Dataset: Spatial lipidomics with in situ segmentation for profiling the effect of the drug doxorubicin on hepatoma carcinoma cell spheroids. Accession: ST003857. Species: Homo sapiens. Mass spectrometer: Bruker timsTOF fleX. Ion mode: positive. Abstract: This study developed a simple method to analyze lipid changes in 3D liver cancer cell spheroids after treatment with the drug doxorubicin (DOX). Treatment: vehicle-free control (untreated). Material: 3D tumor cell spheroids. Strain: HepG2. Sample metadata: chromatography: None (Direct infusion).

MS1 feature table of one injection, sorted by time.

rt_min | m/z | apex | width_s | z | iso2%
8.51 | 756.541 | 4.7e3 | 1 | 1 | -
8.52 | 311.240 | 4.8e3 | 1 | 1 | -
8.52 | 706.529 | 7.5e3 | 1 | 1 | -
8.52 | 728.511 | 4.7e3 | 1 | 1 | -
8.52 | 782.557 | 8.5e3 | 1 | 1 | -
8.52 | 754.526 | 5.5e3 | 1 | 1 | -
8.53 | 273.036 | 1.6e4 | 1 | - | -
8.53 | 734.559 | 7.9e3 | 1 | 1 | 10
8.54 | 760.575 | 1.9e4 | 0 | 1 | 15
8.54 | 273.035 | 1.3e4 | 0 | 1 | -
8.54 | 732.544 | 1.2e4 | 0 | 1 | -
8.54 | 786.591 | 8.1e3 | 0 | 1 | -
8.54 | 758.559 | 6.1e3 | 0 | 1 | -
8.54 | 788.605 | 4.9e3 | 0 | 1 | -
8.54 | 457.013 | 6.0e3 | 0 | - | -
8.55 | 283.065 | 6.2e3 | 1 | - | -
8.55 | 395.111 | 1.3e4 | 1 | 1 | 3
8.55 | 261.084 | 6.0e3 | 1 | 1 | 8
8.56 | 273.036 | 2.1e4 | 0 | 1 | -
8.56 | 361.967 | 4.8e3 | 0 | - | -
8.56 | 361.967 | 1.3e4 | 0 | 1 | 8
8.56 | 184.070 | 9.2e3 | 0 | - | -
8.56 | 344.965 | 5.4e3 | 0 | 1 | -
8.56 | 433.233 | 4.8e3 | 2 | 1 | -
8.57 | 457.014 | 1.2e4 | 1 | 1 | -
8.58 | 395.111 | 9.1e3 | 1 | 1 | -
8.58 | 283.056 | 5.8e3 | 1 | 1 | -
8.59 | 250.916 | 8.7e3 | 1 | - | -
8.59 | 333.014 | 7.2e3 | 1 | 1 | -
8.59 | 361.967 | 1.0e4 | 0 | - | -
8.60 | 361.967 | 1.1e4 | 0 | 1 | 8
8.60 | 250.916 | 8.1e3 | 0 | - | -
8.60 | 433.233 | 5.3e3 | 1 | 1 | -
8.60 | 184.070 | 1.2e4 | 1 | 1 | -
8.60 | 333.014 | 1.2e4 | 0 | 1 | -
8.60 | 760.575 | 4.9e3 | 0 | 1 | -
8.60 | 732.544 | 4.7e3 | 0 | - | -
8.60 | 283.057 | 6.9e3 | 0 | 1 | -
8.61 | 273.035 | 1.3e4 | 0 | 1 | -
8.62 | 496.715 | 1.9e4 | 0 | - | -
8.62 | 382.821 | 1.6e4 | 0 | - | -
8.62 | 381.813 | 9.0e3 | 0 | - | -
8.62 | 495.708 | 6.7e3 | 0 | - | -
8.62 | 395.111 | 8.2e3 | 2 | - | -
8.63 | 760.575 | 1.4e4 | 1 | 1 | -
8.63 | 732.544 | 1.1e4 | 1 | 1 | -
8.63 | 758.559 | 5.6e3 | 2 | 1 | -
8.63 | 786.590 | 5.5e3 | 2 | 1 | -
8.63 | 754.526 | 5.3e3 | 2 | - | -
8.63 | 782.557 | 9.3e3 | 2 | 1 | 27
8.63 | 706.529 | 7.4e3 | 1 | - | -
8.63 | 734.559 | 6.4e3 | 1 | 1 | 14
8.63 | 756.541 | 5.0e3 | 1 | 1 | -
8.63 | 496.715 | 1.4e4 | 1 | - | -
8.63 | 382.820 | 1.3e4 | 1 | - | -
8.63 | 381.813 | 6.8e3 | 1 | - | -
8.65 | 273.036 | 8.4e3 | 0 | - | -
8.65 | 457.014 | 4.9e3 | 0 | - | -
8.66 | 283.066 | 7.7e3 | 0 | 1 | 5
8.66 | 395.111 | 5.5e3 | 1 | 1 | -
8.66 | 273.036 | 1.2e4 | 0 | 1 | -
8.68 | 184.070 | 2.8e4 | 0 | 1 | -
8.68 | 273.035 | 8.0e3 | 0 | - | -
8.68 | 760.575 | 1.7e4 | 1 | 1 | 16
8.68 | 732.544 | 1.1e4 | 1 | 1 | -
8.68 | 782.557 | 8.7e3 | 1 | 1 | -
8.68 | 706.529 | 8.0e3 | 1 | 1 | 9
8.68 | 786.590 | 6.5e3 | 1 | 1 | -
8.68 | 754.526 | 5.2e3 | 1 | 1 | -
8.68 | 758.560 | 5.2e3 | 1 | 1 | -
8.68 | 273.036 | 1.4e4 | 0 | 1 | -
8.70 | 395.111 | 8.3e3 | 1 | 1 | -
8.71 | 433.233 | 9.7e3 | 0 | 1 | 12
8.71 | 250.916 | 6.5e3 | 0 | - | -
8.71 | 361.967 | 1.9e4 | 0 | 1 | 6
8.71 | 344.965 | 7.0e3 | 1 | 1 | -
8.72 | 457.014 | 5.8e3 | 1 | 1 | -
8.73 | 395.111 | 7.8e3 | 1 | 1 | 4
8.73 | 273.036 | 2.7e4 | 1 | 1 | -
8.73 | 333.014 | 6.0e3 | 1 | 1 | -
8.73 | 250.916 | 5.7e3 | 0 | - | -
8.73 | 357.973 | 5.0e3 | 1 | 1 | -
8.74 | 361.967 | 9.0e3 | 1 | - | -
8.74 | 184.070 | 8.6e3 | 1 | - | -
8.74 | 250.916 | 5.3e3 | 0 | - | -
8.74 | 361.967 | 1.3e4 | 0 | - | -
8.74 | 760.575 | 5.1e3 | 0 | 1 | 16
8.75 | 184.070 | 1.5e4 | 1 | - | -
8.75 | 283.056 | 8.8e3 | 0 | 1 | -
8.75 | 333.014 | 8.6e3 | 0 | 1 | -
8.75 | 301.067 | 7.1e3 | 0 | 1 | -
8.76 | 273.036 | 1.8e4 | 0 | 1 | -
8.76 | 361.968 | 6.2e3 | 0 | 1 | -
8.76 | 760.575 | 1.0e4 | 0 | 1 | -
8.77 | 457.014 | 6.3e3 | 0 | - | -
8.77 | 395.111 | 8.8e3 | 1 | - | -
8.77 | 184.070 | 2.8e4 | 1 | 1 | -
8.77 | 273.036 | 1.3e4 | 1 | 1 | 2
8.77 | 732.545 | 8.7e3 | 1 | 1 | -
8.77 | 782.557 | 7.5e3 | 2 | 1 | 27
8.77 | 706.529 | 6.4e3 | 1 | 1 | -
8.77 | 754.526 | 5.5e3 | 1 | 1 | -
8.77 | 734.559 | 4.6e3 | 1 | 1 | -
8.80 | 395.111 | 6.1e3 | 1 | - | -
8.80 | 756.541 | 4.7e3 | 1 | 1 | -
8.80 | 496.715 | 2.0e4 | 1 | - | -
8.80 | 246.806 | 6.0e3 | 1 | - | -
8.81 | 283.066 | 5.0e3 | 0 | 1 | -
8.81 | 273.035 | 1.9e4 | 0 | 1 | 2
8.81 | 382.820 | 1.7e4 | 1 | - | -
8.81 | 381.813 | 1.1e4 | 1 | - | -
8.81 | 782.557 | 9.0e3 | 3 | - | -
8.81 | 734.559 | 6.5e3 | 2 | - | -
8.82 | 273.036 | 1.8e4 | 0 | 1 | -
8.82 | 706.529 | 7.9e3 | 2 | 1 | -
8.83 | 273.036 | 1.8e4 | 0 | 1 | -
8.83 | 760.575 | 1.4e4 | 2 | 1 | -
8.83 | 732.544 | 1.0e4 | 2 | 1 | -
8.83 | 786.591 | 5.5e3 | 1 | 1 | -
8.83 | 361.967 | 5.1e3 | 0 | 1 | -
8.83 | 758.559 | 4.9e3 | 1 | 1 | -
8.83 | 754.526 | 4.8e3 | 3 | 1 | -
8.84 | 395.111 | 8.0e3 | 1 | 1 | 4
8.84 | 283.066 | 5.2e3 | 0 | 1 | 7
8.84 | 457.014 | 6.6e3 | 0 | - | -
8.85 | 184.070 | 2.0e4 | 0 | 1 | -
8.85 | 732.544 | 6.1e3 | 0 | 1 | -
8.85 | 273.036 | 2.2e4 | 0 | 1 | -
8.85 | 361.967 | 5.7e3 | 0 | - | -
8.86 | 433.233 | 9.3e3 | 0 | 1 | -
8.86 | 250.915 | 4.8e3 | 0 | - | -
8.86 | 361.967 | 2.2e4 | 0 | 1 | 8
8.86 | 184.070 | 1.0e4 | 0 | - | -
8.86 | 344.964 | 7.3e3 | 0 | - | -
8.86 | 732.544 | 4.9e3 | 0 | - | -
8.86 | 357.973 | 8.2e3 | 1 | - | -
8.86 | 375.983 | 5.7e3 | 1 | - | -
8.86 | 247.085 | 5.5e3 | 1 | - | -
8.87 | 184.070 | 1.1e4 | 1 | - | -
8.87 | 395.111 | 5.2e3 | 1 | 1 | -
8.87 | 250.916 | 4.9e3 | 1 | - | -
8.87 | 333.014 | 4.8e3 | 1 | - | -
8.88 | 361.967 | 1.7e4 | 0 | 1 | 10
8.88 | 184.070 | 1.1e4 | 0 | - | -
8.88 | 344.964 | 7.6e3 | 0 | 1 | 6
8.88 | 433.233 | 5.3e3 | 0 | 1 | -
8.90 | 283.056 | 1.0e4 | 0 | 1 | -
8.90 | 333.014 | 4.7e3 | 1 | 1 | -
8.90 | 273.036 | 1.3e4 | 1 | 1 | -
8.90 | 361.967 | 5.2e3 | 1 | - | -
8.90 | 184.070 | 2.0e4 | 1 | 1 | -
8.90 | 760.575 | 1.5e4 | 0 | 1 | 11
8.90 | 732.545 | 9.5e3 | 1 | 1 | 27
8.90 | 786.591 | 7.0e3 | 0 | 1 | -
8.91 | 732.544 | 8.0e3 | 1 | - | -
8.91 | 395.111 | 9.0e3 | 1 | 1 | 6
8.91 | 457.014 | 1.0e4 | 0 | - | -
8.92 | 273.035 | 1.3e4 | 0 | 1 | 3
8.92 | 760.575 | 1.2e4 | 1 | 1 | 22
8.92 | 734.559 | 6.7e3 | 1 | 1 | -
8.92 | 706.529 | 6.6e3 | 1 | 1 | 10
8.94 | 754.526 | 4.9e3 | 1 | - | -
8.94 | 760.575 | 1.0e4 | 2 | 1 | 22
8.94 | 782.557 | 8.4e3 | 1 | 1 | -
8.94 | 734.559 | 6.6e3 | 1 | 1 | 12
8.94 | 756.541 | 5.3e3 | 1 | 1 | -
8.94 | 395.111 | 4.8e3 | 1 | 1 | -
8.94 | 496.716 | 2.7e4 | 0 | - | -
8.94 | 381.813 | 1.4e4 | 0 | - | -
8.94 | 495.708 | 8.7e3 | 0 | - | -
8.95 | 382.820 | 1.9e4 | 0 | - | -
8.95 | 381.813 | 9.1e3 | 0 | - | -
8.95 | 495.707 | 8.9e3 | 0 | - | -
8.95 | 364.810 | 6.2e3 | 0 | - | -
8.95 | 610.610 | 4.7e3 | 0 | - | -
8.96 | 495.708 | 1.4e4 | 0 | - | -
8.96 | 360.701 | 1.3e4 | 1 | - | -
8.96 | 273.036 | 1.2e4 | 0 | 1 | -
8.96 | 246.806 | 1.1e4 | 0 | - | -
8.96 | 610.610 | 7.1e3 | 0 | - | -
8.96 | 494.715 | 5.6e3 | 0 | - | -
8.97 | 273.036 | 9.4e3 | 0 | 1 | -
8.97 | 184.070 | 2.7e4 | 2 | - | -
8.97 | 706.529 | 6.2e3 | 1 | - | -
8.98 | 760.575 | 1.2e4 | 1 | 1 | -
8.98 | 732.544 | 7.7e3 | 1 | 1 | -
8.98 | 786.590 | 5.0e3 | 1 | 1 | -
8.99 | 395.111 | 1.3e4 | 1 | 1 | 5
8.99 | 283.066 | 6.3e3 | 0 | 1 | 5
9.00 | 457.013 | 7.3e3 | 0 | - | -
9.00 | 732.544 | 7.0e3 | 1 | 1 | 22
9.00 | 184.070 | 2.2e4 | 0 | 1 | -
9.00 | 760.575 | 7.0e3 | 1 | 1 | -
9.00 | 361.967 | 7.0e3 | 0 | 1 | -
9.00 | 273.036 | 1.8e4 | 0 | 1 | -
9.01 | 362.973 | 4.8e3 | 1 | 1 | 11
9.01 | 361.967 | 1.3e4 | 1 | - | -
9.01 | 184.070 | 9.9e3 | 1 | - | -
9.01 | 357.972 | 7.1e3 | 1 | 1 | 16
9.01 | 333.014 | 6.7e3 | 1 | 1 | -
